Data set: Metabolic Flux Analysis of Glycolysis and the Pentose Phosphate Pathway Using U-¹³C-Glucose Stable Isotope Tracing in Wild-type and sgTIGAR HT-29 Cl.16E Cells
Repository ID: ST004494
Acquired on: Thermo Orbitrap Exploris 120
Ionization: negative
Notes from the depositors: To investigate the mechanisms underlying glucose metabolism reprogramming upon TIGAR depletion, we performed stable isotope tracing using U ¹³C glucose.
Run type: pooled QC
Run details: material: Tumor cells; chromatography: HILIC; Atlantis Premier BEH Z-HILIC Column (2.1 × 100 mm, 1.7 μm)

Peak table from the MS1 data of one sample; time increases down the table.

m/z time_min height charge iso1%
80.0016 7.55 1.3e5 - -
94.9806 7.55 9.1e4 - -
112.9225 7.55 5.2e4 - -
108.0317 7.55 3.4e4 - -
146.0956 7.55 3.1e4 - -
80.9168 7.55 2.6e4 - -
98.9490 7.56 9.4e4 - -
144.0316 7.56 7.3e4 - -
106.0411 7.56 3.5e4 - -
123.9021 7.56 2.9e4 - -
84.9907 7.57 1.5e5 - -
96.0203 7.57 1.5e5 - -
72.9931 7.57 7.4e4 - -
104.0128 7.57 6.7e4 - -
108.0316 7.57 3.8e4 - -
100.9461 7.57 3.0e4 - -
115.9207 7.57 2.3e4 - -
116.0254 7.57 2.1e4 - -
126.0309 7.58 5.5e4 - -
118.0511 7.58 4.5e4 - -
145.0924 7.58 2.7e4 - -
74.0248 7.58 1.2e5 - -
117.9287 7.58 8.2e4 - -
118.0159 7.59 7.7e4 - -
126.0311 7.59 4.8e4 - -
75.0088 7.59 3.8e4 - -
89.0244 7.60 2.7e5 - -
135.0424 7.60 1.2e5 - -
83.0251 7.60 1.1e5 - -
119.0170 7.60 1.0e5 - -
91.0302 7.61 1.1e5 - -
92.0254 7.61 1.1e5 - -
94.9806 7.61 9.2e4 - -
111.0200 7.61 6.4e4 - -
71.0139 7.61 4.7e4 - -
145.0269 7.61 8.6e4 - -
136.0265 7.62 4.4e4 - -
109.0156 7.63 6.0e4 - -
98.0248 7.63 5.4e4 - -
112.0153 7.64 5.4e4 - -
112.9225 7.64 5.0e4 - -
141.0198 7.64 2.6e4 - -
89.0244 7.65 2.6e5 - -
116.0717 7.65 1.1e5 - -
94.9806 7.65 9.2e4 - -
143.1078 7.65 6.2e4 - -
118.0509 7.65 3.7e4 - -
88.0404 7.66 2.7e5 - -
100.9461 7.66 2.7e4 - -
98.0248 7.67 5.0e4 - -
83.0251 7.68 1.1e5 - -
80.0016 7.69 1.0e5 - -
104.0128 7.69 6.1e4 - -
119.9470 7.69 4.4e4 - -
108.0316 7.69 3.4e4 - -
92.0128 7.69 3.3e4 - -
116.0717 7.69 1.1e5 - -
83.0251 7.69 1.0e5 - -
118.0161 7.69 6.9e4 - -
118.9269 7.69 2.2e4 - -
88.0404 7.70 2.7e5 - -
135.0424 7.70 1.1e5 - -
112.9993 7.70 3.3e4 1 7
134.0472 7.71 2.0e5 - -
101.0244 7.71 2.6e4 - -
134.8947 7.72 2.3e5 - -
80.0016 7.72 1.0e5 - -
94.9806 7.72 8.9e4 - -
118.0510 7.72 3.7e4 - -
83.0251 7.73 1.1e5 - -
119.0170 7.73 1.0e5 - -
118.0159 7.73 7.2e4 - -
90.0098 7.73 6.4e4 - -
98.0248 7.73 4.9e4 - -
118.9269 7.73 2.3e4 - -
73.0295 7.73 1.8e5 - -
130.0874 7.73 1.6e5 - -
117.9287 7.73 8.9e4 - -
111.0200 7.73 6.2e4 - -
112.9225 7.73 5.4e4 - -
118.0515 7.73 2.8e4 - -
136.8917 7.74 7.7e4 - -
106.0411 7.74 3.4e4 - -
74.0248 7.75 1.1e5 - -
92.0254 7.75 1.0e5 - -
118.9926 7.75 4.5e4 1 4
145.0268 7.76 7.3e4 - -
118.0162 7.76 6.8e4 - -
129.0557 7.77 3.3e4 - -
134.8947 7.77 2.3e5 - -
73.0295 7.77 1.8e5 - -
130.0874 7.77 1.7e5 - -
80.0016 7.77 1.0e5 - -
94.9806 7.77 9.0e4 - -
71.0139 7.77 3.5e4 - -
108.0320 7.77 3.0e4 - -
131.0826 7.78 1.2e5 - -
117.9287 7.78 8.8e4 - -
75.0088 7.78 3.6e4 - -
89.0243 7.79 2.4e5 - -
84.9907 7.79 1.3e5 - -
130.0874 7.80 1.7e5 - -
143.1078 7.80 6.0e4 - -
136.0265 7.80 4.0e4 - -
80.9168 7.80 3.2e4 - -
79.0176 7.80 3.1e4 - -
101.0608 7.81 1.3e5 - -
98.9491 7.81 8.7e4 - -
117.9287 7.82 9.1e4 - -
119.0170 7.83 1.1e5 - -
80.0016 7.83 9.8e4 - -
118.9926 7.83 4.1e4 - -
113.0550 7.83 2.3e4 - -
126.0309 7.84 5.3e4 - -
88.0404 7.85 2.6e5 - -
118.0159 7.85 7.4e4 - -
112.0153 7.85 4.6e4 1 6
96.0091 7.86 5.4e4 - -
98.0248 7.86 5.0e4 - -
115.0038 7.86 6.2e4 - -
78.9189 7.86 3.1e4 - -
96.0203 7.87 1.3e5 - -
98.9490 7.87 8.9e4 - -
108.0315 7.87 3.2e4 - -
130.0874 7.88 1.6e5 - -
93.0095 7.88 1.2e5 - -
91.0302 7.88 1.1e5 - -
116.0717 7.88 1.1e5 - -
74.0248 7.88 1.0e5 - -
92.0254 7.88 1.0e5 - -
115.0037 7.88 7.1e4 - -
134.8947 7.89 2.1e5 - -
143.1078 7.89 6.1e4 - -
111.0200 7.89 5.9e4 - -
126.0309 7.89 4.9e4 - -
85.0295 7.89 3.4e4 - -
89.0243 7.90 2.3e5 - -
134.0472 7.90 1.9e5 - -
83.0251 7.90 1.0e5 - -
73.0295 7.91 1.8e5 - -
94.9806 7.91 9.3e4 - -
112.9993 7.91 3.2e4 - -
83.0251 7.92 1.1e5 - -
118.0161 7.92 6.0e4 - -
118.9926 7.92 4.0e4 - -
118.0510 7.92 3.3e4 - -
78.9189 7.92 2.8e4 - -
88.0404 7.93 2.5e5 - -
133.0142 7.93 1.5e5 - -
75.0088 7.93 3.2e4 - -
134.8946 7.94 2.2e5 - -
119.0170 7.94 1.0e5 1 2
134.0472 7.95 1.9e5 - -
130.0874 7.95 1.6e5 1 7
96.0203 7.95 1.2e5 - -
116.0717 7.95 1.1e5 - -
91.0302 7.95 1.1e5 - -
74.0247 7.95 1.1e5 - -
143.1077 7.95 6.1e4 - -
117.9287 7.95 9.1e4 - -
111.0200 7.95 5.9e4 - -
104.0128 7.95 5.1e4 - -
106.0285 7.95 2.3e4 - -
92.0254 7.96 9.6e4 - -
126.0309 7.96 4.9e4 - -
102.0560 7.96 3.3e4 - -
71.0139 7.96 3.0e4 - -
135.0424 7.97 1.1e5 - -
133.0143 7.98 1.3e5 - -
109.0408 7.99 2.4e4 - -
134.8947 7.99 2.1e5 - -
116.0717 7.99 1.1e5 - -
83.0251 8.00 1.0e5 - -
98.9490 8.00 9.1e4 - -
143.1077 8.00 6.3e4 - -
136.0265 8.00 4.4e4 - -
78.9189 8.00 2.9e4 - -
88.0404 8.01 2.5e5 - -
96.0203 8.01 1.2e5 - -
119.0170 8.02 1.1e5 - -
135.0425 8.02 9.9e4 - -
92.0254 8.02 9.7e4 1 5
145.0268 8.02 6.7e4 - -
98.0248 8.02 5.1e4 - -
109.0156 8.02 5.0e4 - -
112.0156 8.02 4.7e4 - -
74.0248 8.03 1.0e5 - -
73.0296 8.04 1.9e5 - -
116.0717 8.04 1.0e5 - -
119.9470 8.04 6.0e4 - -
115.0037 8.04 4.9e4 - -
88.0404 8.05 2.5e5 - -
78.9591 8.05 1.2e5 - -
90.0098 8.05 6.1e4 - -
85.0295 8.05 3.4e4 - -
118.0510 8.05 2.9e4 - -
71.0139 8.05 2.8e4 - -
121.9440 8.05 2.3e4 - -
94.9806 8.06 9.0e4 - -
145.0268 8.07 6.9e4 - -
